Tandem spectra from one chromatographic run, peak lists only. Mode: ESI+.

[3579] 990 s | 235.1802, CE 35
#m/z Intensität
86.047 999
87.037 54

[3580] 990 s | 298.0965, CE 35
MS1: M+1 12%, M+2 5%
#m/z Intensität
136.049 999
137.190 64
163.099 50

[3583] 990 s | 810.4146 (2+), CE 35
#m/z Intensität
665.884 132
666.557 31
679.990 555
722.564 148
727.590 48
736.487 999
787.778 104
788.400 64
793.167 77
801.761 57
994.410 52
1065.412 85
1164.541 223
1165.549 54
1221.524 127
1222.596 38

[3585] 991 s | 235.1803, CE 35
#m/z Intensität
86.041 999
87.105 62

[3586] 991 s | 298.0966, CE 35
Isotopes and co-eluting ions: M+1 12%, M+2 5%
#m/z Intensität
136.056 999
137.024 55
163.081 46

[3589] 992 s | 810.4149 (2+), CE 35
#m/z Intensität
665.986 161
679.971 518
722.631 133
727.601 48
735.796 59
736.504 999
787.841 136
788.460 39
793.121 84
801.787 68
994.415 50
1065.418 107
1164.486 252
1165.568 81
1221.529 109
1222.678 35

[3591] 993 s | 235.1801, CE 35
#m/z Intensität
86.039 999
87.107 43

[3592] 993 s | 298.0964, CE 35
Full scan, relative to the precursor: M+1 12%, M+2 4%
#m/z Intensität
136.019 999
137.046 56
163.014 51

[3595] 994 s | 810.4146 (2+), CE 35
#m/z Intensität
665.989 166
679.976 588
722.551 137
727.703 48
736.440 999
787.972 167
793.191 92
801.591 65
994.413 55
1065.408 114
1164.442 268
1165.484 63
1221.451 116
1222.566 34

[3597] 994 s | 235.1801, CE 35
#m/z Intensität
86.049 999
87.027 53

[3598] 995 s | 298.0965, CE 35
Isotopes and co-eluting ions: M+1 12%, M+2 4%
#m/z Intensität
136.028 999
137.067 53
163.015 52

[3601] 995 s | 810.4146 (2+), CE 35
#m/z Intensität
665.817 105
666.468 51
679.745 397
680.354 131
722.600 142
727.694 50
736.474 999
788.050 185
792.850 50
793.592 53
801.371 34
801.983 52
994.383 47
1065.436 104
1066.531 33
1164.499 224
1165.572 81
1221.642 126
1222.695 32

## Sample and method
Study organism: Cucurbita maxima
Instrument: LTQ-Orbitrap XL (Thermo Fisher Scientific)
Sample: organism: Cucurbita maxima; treatment: boiled; isolate: KDRI2022_SE67_CM0001; tissue: fruit
Project: LC-MS analysis of boiled squash
